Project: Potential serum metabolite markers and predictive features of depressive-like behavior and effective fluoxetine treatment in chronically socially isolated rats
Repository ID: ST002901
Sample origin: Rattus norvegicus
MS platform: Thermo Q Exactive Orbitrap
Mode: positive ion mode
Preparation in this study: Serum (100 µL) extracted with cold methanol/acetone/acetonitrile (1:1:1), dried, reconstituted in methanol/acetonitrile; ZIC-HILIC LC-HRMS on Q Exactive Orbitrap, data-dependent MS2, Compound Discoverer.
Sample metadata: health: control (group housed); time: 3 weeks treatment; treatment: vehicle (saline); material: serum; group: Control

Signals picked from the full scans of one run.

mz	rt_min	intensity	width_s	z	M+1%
269.0950	2.42	2.9e4	13	-	-
178.1225	2.42	2.5e4	20	-	-
278.1591	2.42	2.5e4	26	-	-
190.0165	2.47	6.0e5	10	-	-
217.1179	2.47	5.9e5	13	-	-
130.0860	2.47	3.7e5	69	-	-
261.1438	2.47	3.4e5	13	1	13
440.1936	2.47	3.4e5	13	-	-
198.0758	2.47	3.3e5	36	-	-
98.0599	2.47	3.2e5	127	-	-
146.0809	2.47	2.8e5	13	-	-
238.1068	2.47	2.7e5	13	-	-
351.0158	2.47	2.7e5	13	-	-
195.0761	2.47	1.6e5	13	-	-
510.2688	2.47	1.6e5	17	-	-
648.3781	2.47	9.4e4	17	-	-
118.1224	2.47	9.3e4	26	-	-
223.1438	2.47	8.8e4	17	-	-
112.0755	2.47	7.9e4	17	-	-
194.1173	2.47	6.9e4	36	-	-
235.0892	2.47	6.4e4	33	-	-
82.0526	2.47	3.7e4	30	-	-
151.0962	2.47	3.6e4	30	-	-
368.1247	2.47	2.9e4	23	-	-
294.2269	2.47	2.8e4	23	-	-
148.1118	2.47	2.5e4	17	-	-
244.1175	2.47	2.4e4	26	-	-
74.0963	2.53	5.2e5	33	-	-
281.1489	2.53	3.5e5	13	-	-
475.3341	2.53	2.6e5	10	-	-
167.0733	2.53	2.1e5	13	-	-
96.0442	2.53	1.6e5	13	-	-
264.1435	2.53	1.3e5	26	-	-
202.1071	2.53	1.1e5	20	-	-
126.0548	2.53	6.1e4	30	-	-
236.0584	2.53	5.6e4	26	-	-
117.0738	2.53	5.3e4	30	-	-
141.1132	2.53	4.5e4	33	-	-
108.0806	2.53	3.4e4	23	-	-
158.1173	2.53	3.2e4	17	-	-
71.0604	2.53	2.8e4	17	-	-
151.0751	2.53	2.7e4	17	-	-
358.2059	2.53	2.6e4	17	-	-
139.9877	2.53	2.1e4	23	-	-
127.0863	2.53	2.0e4	26	-	-
150.0578	2.58	1.6e6	16	-	-
88.0391	2.58	5.8e5	131	-	-
477.2472	2.58	1.9e5	20	1	30
168.0765	2.58	1.5e5	16	-	-
140.0704	2.58	1.4e5	23	-	-
608.3834	2.58	1.1e5	17	1	31
307.0740	2.58	1.0e5	13	-	-
161.0918	2.58	9.5e4	10	-	-
245.1126	2.58	8.8e4	13	-	-
112.0504	2.58	8.6e4	23	-	-
250.1279	2.58	6.0e4	20	-	-
126.0660	2.58	5.6e4	16	-	-
512.2841	2.58	4.7e4	23	-	-
71.0127	2.58	2.4e4	33	-	-
389.1359	2.58	2.4e4	23	-	-
331.9861	2.64	3.6e5	13	-	-
329.9883	2.64	2.9e5	13	-	-
267.0970	2.64	2.4e5	13	-	-
626.4611	2.64	1.8e5	17	-	-
301.2154	2.64	1.4e5	23	1	23
333.9832	2.64	9.8e4	13	-	-
83.0699	2.64	6.3e4	36	-	-
183.0762	2.64	5.7e4	13	-	-
85.0395	2.64	3.7e4	16	-	-
887.5614	2.64	3.0e4	26	-	-
373.1337	2.69	5.7e5	13	-	-
132.0476	2.69	5.0e5	13	-	-
108.0476	2.69	3.4e5	13	-	-
90.0370	2.69	3.1e5	13	-	-
210.1484	2.69	2.6e5	16	-	-
375.1304	2.69	2.0e5	13	-	-
278.1227	2.69	1.5e5	13	-	-
206.1019	2.69	1.3e5	16	-	-
139.0499	2.69	1.3e5	10	-	-
120.0806	2.69	1.0e5	17	-	-
226.1065	2.69	7.7e4	26	-	-
212.1488	2.69	7.2e4	20	-	-
83.0803	2.69	5.3e4	26	-	-
234.0791	2.69	5.0e4	23	-	-
100.0391	2.69	3.8e4	26	-	-
201.1020	2.69	3.8e4	13	-	-
188.0914	2.69	3.7e4	30	-	-
93.0446	2.69	2.9e4	26	-	-
204.1226	2.69	2.8e4	20	-	-
218.0479	2.69	2.4e4	13	-	-
147.0761	2.75	1.7e6	13	-	-
240.0782	2.75	1.1e6	26	1	12
129.0656	2.75	9.1e5	13	-	-
598.4299	2.75	6.1e5	13	1	37
144.0653	2.75	3.0e5	23	-	-
127.0387	2.75	2.6e5	13	-	-
384.1196	2.75	2.3e5	13	-	-
405.3715	2.75	2.2e5	13	-	-
83.0642	2.75	1.5e5	23	-	-
172.0399	2.75	1.4e5	10	-	-
228.1954	2.75	1.2e5	30	-	-
104.0704	2.75	1.2e5	13	-	-
195.0567	2.75	1.2e5	13	-	-
72.0807	2.75	1.1e5	69	-	-
87.0551	2.75	1.1e5	13	-	-
429.3716	2.75	1.0e5	30	-	-
627.5337	2.75	7.3e4	33	1	45
100.1118	2.75	5.4e4	30	-	-
152.1068	2.75	5.3e4	36	-	-
132.0554	2.75	4.8e4	33	-	-
338.3407	2.75	3.8e4	30	-	-
130.0609	2.75	2.9e4	20	-	-
83.0487	2.75	2.9e4	23	-	-
97.0395	2.75	2.8e4	20	-	-
124.0584	2.75	2.4e4	23	-	-
400.1147	2.81	1.4e6	13	-	-
251.0842	2.81	1.4e6	13	1	13
208.0965	2.81	5.4e5	20	-	-
245.0947	2.81	3.8e5	10	1	13
255.1331	2.81	3.5e5	10	-	-
308.2211	2.81	2.9e5	16	-	-
181.0967	2.81	2.6e5	10	-	-
173.0846	2.81	2.0e5	10	-	-
124.0755	2.81	1.8e5	16	-	-
229.1178	2.81	1.5e5	10	-	-
301.1751	2.81	1.3e5	10	-	-
150.0541	2.81	1.3e5	16	-	-
152.0703	2.81	1.3e5	13	-	-
204.0864	2.81	1.0e5	13	-	-
692.4042	2.81	8.0e4	13	-	-
384.3461	2.81	6.3e4	13	-	-
142.0860	2.81	6.3e4	13	-	-
220.1177	2.81	6.1e4	20	-	-
111.0551	2.81	5.1e4	33	-	-
114.0660	2.81	5.0e4	36	-	-
139.1188	2.81	4.7e4	33	-	-
182.0809	2.81	4.6e4	23	-	-
227.1020	2.81	4.4e4	13	-	-
215.1024	2.81	3.9e4	23	-	-
133.1051	2.81	3.8e4	30	-	-
83.0759	2.81	3.2e4	30	-	-
373.2482	2.81	2.1e4	16	-	-
104.1068	2.86	9.3e5	13	-	-
195.1124	2.86	8.9e5	13	-	-
219.0945	2.86	4.0e5	10	-	-
83.0636	2.86	3.0e5	26	-	-
414.1301	2.86	2.8e5	16	-	-
148.0390	2.86	2.6e5	13	-	-
170.1171	2.86	2.4e5	20	-	-
213.1231	2.86	2.2e5	13	-	-
570.3986	2.86	2.2e5	10	-	-
168.0651	2.86	2.1e5	10	-	-
362.1798	2.86	1.8e5	13	-	-
146.0598	2.86	1.7e5	13	-	-
342.3352	2.86	1.7e5	13	-	-
154.0858	2.86	1.5e5	16	-	-
283.1104	2.86	1.3e5	13	-	-
116.1068	2.86	8.4e4	36	-	-
174.0758	2.86	6.8e4	16	-	-
652.4090	2.86	6.4e4	13	-	-
124.0390	2.86	6.0e4	40	-	-
217.1177	2.91	1.2e6	16	-	-
466.3147	2.91	9.0e5	13	-	-
162.0546	2.91	8.9e5	19	-	-
483.3409	2.91	5.1e5	13	-	-
177.0543	2.91	1.4e5	13	-	-
126.0182	2.97	1.7e6	10	-	-
130.0496	2.97	1.4e6	16	-	-
163.0571	2.97	3.1e5	10	-	-
114.0369	2.97	3.1e5	16	-	-
454.2089	3.02	1.1e6	13	-	-
751.1998	3.02	1.1e6	13	-	-
116.0525	3.02	6.5e5	16	-	-
125.0099	3.02	3.7e5	19	-	-
456.2044	3.02	3.6e5	13	-	-
145.0314	3.02	3.5e5	13	-	-
237.1050	3.02	3.4e5	16	-	-
165.0615	3.02	3.0e5	10	-	-
238.0507	3.02	2.7e5	26	-	-
171.0760	3.02	1.8e5	13	-	-
167.0385	3.02	1.6e5	19	-	-
101.0369	3.02	1.1e5	10	-	-
238.1186	3.07	1.7e6	13	-	-
326.3768	3.07	9.2e5	13	-	-
357.1558	3.07	4.9e5	13	-	-
142.0774	3.07	3.1e5	29	-	-
416.1093	3.07	3.0e5	29	-	-
154.0414	3.07	2.8e5	22	-	-
120.0653	3.07	2.3e5	13	-	-
115.0499	3.07	2.1e5	13	-	-
182.0363	3.07	2.0e5	26	-	-
98.9994	3.07	1.5e5	16	-	-
153.0695	3.13	1.2e6	22	-	-
141.0099	3.13	1.1e6	26	-	-
238.1257	3.13	9.1e5	26	-	-
238.1294	3.13	8.7e5	19	-	-
238.0646	3.13	8.5e5	29	-	-
168.0804	3.13	8.2e5	26	-	-
143.0853	3.13	6.6e5	22	-	-
118.0648	3.13	4.9e5	22	-	-
114.0103	3.13	4.2e5	22	-	-
101.0374	3.13	4.1e5	16	-	-
207.0466	3.13	3.9e5	26	-	-
60.2738	3.13	2.4e5	22	-	-
140.9912	3.13	2.2e5	19	-	-
91.0530	3.13	1.9e5	22	-	-
179.0253	3.13	1.8e5	32	-	-
115.0534	3.18	1.6e6	26	1	16
475.1903	3.18	1.3e6	19	1	28
116.0611	3.18	1.0e6	22	-	-
154.0774	3.18	6.9e5	26	-	-
130.0774	3.18	5.0e5	22	-	-
144.0930	3.18	4.9e5	26	-	-
144.0565	3.18	4.4e5	19	-	-
177.0462	3.18	4.3e5	45	-	-
149.0145	3.18	2.9e5	22	-	-
185.1197	3.18	2.1e5	22	-	-
126.0152	3.18	2.1e5	19	-	-
179.0433	3.18	1.9e5	22	-	-
127.0534	3.18	1.6e5	26	-	-
67.0530	3.18	1.4e5	26	-	-
103.0529	3.18	1.3e5	19	-	-
63.0223	3.18	1.0e5	26	-	-
60.0230	3.23	1.6e6	22	-	-
140.0259	3.23	1.4e6	22	-	-
129.0696	3.23	1.3e6	22	1	17
166.0490	3.23	8.9e5	35	-	-
138.9943	3.23	6.1e5	22	-	-
719.1931	3.23	4.6e5	16	-	-
248.0831	3.23	4.6e5	22	-	-
142.0229	3.23	4.5e5	22	-	-
240.1372	3.23	4.2e5	22	-	-
152.0616	3.23	4.2e5	26	-	-
237.0910	3.23	4.1e5	22	-	-
172.0879	3.23	4.0e5	22	-	-
240.0567	3.23	3.3e5	26	-	-
143.0069	3.23	3.0e5	22	-	-
137.0140	3.23	2.9e5	26	-	-
192.0568	3.23	2.8e5	22	-	-
141.0695	3.23	2.7e5	26	-	-
138.0093	3.23	2.3e5	19	-	-
67.0537	3.23	2.2e5	22	-	-
167.0393	3.23	2.2e5	16	-	-
65.0379	3.23	1.8e5	26	-	-
643.2167	3.23	1.8e5	22	-	-
77.0375	3.23	1.6e5	22	-	-
144.0884	3.23	1.5e5	35	-	-
587.1730	3.29	8.3e5	13	-	-
60.0445	3.29	6.6e5	45	-	-
191.0619	3.29	2.1e5	26	-	-
101.0708	3.29	1.7e5	45	-	-
368.4243	3.39	3.1e5	10	-	-
152.0703	3.39	2.3e5	19	-	-
184.0602	3.45	4.6e5	13	-	-
280.0476	3.45	4.0e5	16	-	-
61.0430	3.45	3.6e5	13	-	-
170.1172	3.45	3.6e5	32	-	-
120.0654	3.45	2.5e5	19	-	-
170.0809	3.45	8.6e4	19	-	-
284.3303	3.50	1.4e6	9	-	-
61.0422	3.50	9.5e5	9	-	-
640.4398	3.50	9.4e5	16	1	47
61.0427	3.50	7.7e5	9	-	-
61.0366	3.50	7.3e5	13	-	-
61.0450	3.50	6.6e5	13	-	-
227.1020	3.50	4.4e5	29	-	-
102.0619	3.50	4.0e5	13	-	-
335.0210	3.50	3.9e5	19	-	-
283.1104	3.50	3.3e5	19	-	-
342.3355	3.50	3.1e5	26	-	-
250.4584	3.50	2.1e5	13	-	-
370.3667	3.50	1.9e5	19	-	-
79.0501	3.50	1.8e5	13	-	-
208.0966	3.50	1.5e5	26	-	-
228.1951	3.50	9.9e4	19	-	-
102.0550	3.50	7.8e4	22	-	-
103.0630	3.55	1.4e6	13	-	-
143.0069	3.55	2.9e5	16	-	-
414.1300	3.55	1.6e5	29	-	-
407.2369	3.55	7.1e4	16	-	-
165.0462	3.61	1.5e6	13	-	-
225.0810	3.61	1.5e6	10	-	-
151.0305	3.61	9.5e5	13	-	-
141.0098	3.61	7.8e5	13	-	-
129.0695	3.61	7.3e5	13	-	-
153.0694	3.61	6.9e5	13	-	-
138.9941	3.61	6.7e5	13	-	-
167.0068	3.61	6.4e5	13	-	-
140.0258	3.61	6.1e5	13	-	-
154.0773	3.61	5.9e5	13	-	-
248.0830	3.61	5.4e5	13	-	-
168.0803	3.61	4.1e5	13	-	-
402.1300	3.61	3.7e5	22	1	21
144.0929	3.61	2.8e5	13	-	-
140.9911	3.61	2.6e5	16	-	-
300.2521	3.61	2.1e5	16	-	-
172.0877	3.61	2.0e5	13	-	-
366.3354	3.61	1.5e5	19	-	-
110.0198	3.61	1.4e5	19	-	-
178.0415	3.61	1.1e5	13	-	-
194.1173	3.61	1.0e5	22	-	-
390.3348	3.61	8.4e4	19	-	-
72.0806	3.61	7.7e4	22	-	-
132.0555	3.61	5.9e4	22	-	-
196.0600	3.66	9.4e5	13	-	-
363.2088	3.66	7.2e5	16	-	-
253.0479	3.66	6.4e5	19	-	-
151.0609	3.66	5.8e5	13	-	-
305.1672	3.66	4.3e5	13	-	-
325.2262	3.66	3.0e5	13	-	-
83.0514	3.66	9.7e4	39	-	-
104.1068	3.71	1.1e6	13	-	-
294.0630	3.71	8.0e5	19	-	-
74.0963	3.71	6.0e5	39	-	-
86.0962	3.71	4.3e5	13	-	-
244.1903	3.71	2.5e5	36	-	-
171.1488	3.71	1.2e5	32	-	-
64.0158	3.77	4.3e5	62	-	-
144.0653	3.77	2.8e5	32	-	-
219.1738	3.77	2.7e5	26	-	-
60.0446	3.82	5.9e5	33	-	-
269.0949	3.82	3.8e5	20	-	-
122.0962	3.82	2.8e5	26	-	-
61.0517	3.82	1.8e5	16	-	-
147.0914	3.88	1.2e6	13	-	-
256.0906	3.88	8.8e5	13	-	-
120.0805	3.88	8.0e5	13	-	-
224.1033	3.88	6.4e5	16	-	-
71.9894	3.88	5.7e5	13	-	-
105.0690	3.88	5.1e5	13	-	-
118.0648	3.88	4.9e5	26	-	-
220.1025	3.88	3.9e5	13	-	-
130.0647	3.88	3.3e5	33	-	-
149.0707	3.88	3.3e5	16	-	-
225.1056	3.88	3.2e5	13	-	-
131.0158	3.88	2.5e5	13	-	-
101.0707	3.88	2.1e5	62	-	-
191.0627	3.88	2.0e5	23	-	-
79.0532	3.88	1.8e5	13	-	-
65.0377	3.88	1.5e5	26	-	-
91.0530	3.88	1.1e5	36	-	-
221.1345	3.93	8.2e5	10	-	-
221.2000	3.93	6.9e5	16	-	-
103.0531	3.93	5.1e5	13	-	-
257.1123	3.93	4.9e5	20	-	-
83.0564	3.93	2.1e5	23	-	-
90.0362	3.93	2.0e5	10	-	-
112.0503	3.99	9.4e5	13	-	-
154.0607	3.99	7.6e5	13	-	-
90.0548	3.99	6.9e5	36	-	-
126.0547	3.99	2.1e5	16	-	-
98.0599	4.04	3.2e5	182	-	-
84.0806	4.04	3.0e5	115	-	-
151.0306	4.09	1.4e6	13	-	-
165.0276	4.09	1.2e6	13	-	-
115.0534	4.09	1.1e6	13	-	-
60.0230	4.09	1.1e6	13	-	-
240.0793	4.09	9.9e5	13	-	-
167.0069	4.09	9.2e5	10	-	-
153.0695	4.09	8.6e5	10	-	-
140.0259	4.09	8.3e5	13	-	-
129.0696	4.09	8.2e5	16	-	-
83.0575	4.09	7.7e5	29	-	-
141.0099	4.09	7.0e5	13	-	-
116.0611	4.09	6.9e5	13	-	-
168.0805	4.09	6.8e5	13	-	-
154.0774	4.09	6.4e5	10	-	-
144.0931	4.09	5.4e5	10	-	-
143.0853	4.09	4.2e5	13	-	-
130.0774	4.09	4.0e5	10	-	-
138.9943	4.09	3.9e5	13	-	-
177.0462	4.09	3.9e5	10	-	-
248.0830	4.09	3.8e5	10	-	-
172.0879	4.09	2.6e5	10	-	-
143.0070	4.09	2.5e5	10	-	-
101.0374	4.09	2.2e5	13	-	-
182.0364	4.09	2.1e5	10	-	-
142.0230	4.09	1.8e5	13	-	-
67.0533	4.09	9.1e4	20	-	-
356.3510	4.15	4.1e5	13	-	-
152.0617	4.15	2.3e5	13	-	-
181.0526	4.15	1.8e5	20	-	-
495.6524	4.15	1.4e5	13	-	-
402.3570	4.20	1.2e6	16	-	-
517.3295	4.20	8.0e5	26	1	22
418.3882	4.20	3.9e5	13	-	-
134.0597	4.20	2.4e5	13	-	-
267.1156	4.25	5.3e5	30	1	15
105.0422	4.25	1.9e5	13	-	-
390.3567	4.31	6.7e5	16	1	23
286.3098	4.31	3.9e5	13	-	-
402.1307	4.31	3.7e5	23	-	-
230.1749	4.31	1.4e5	13	-	-
522.2848	4.31	1.2e5	16	-	-
166.0652	4.31	7.3e4	26	-	-
83.0803	4.31	7.2e4	26	-	-
401.2607	4.31	6.5e4	13	-	-
82.0525	4.31	5.1e4	46	-	-
364.1959	4.31	5.0e4	17	-	-
174.0760	4.31	4.7e4	16	-	-
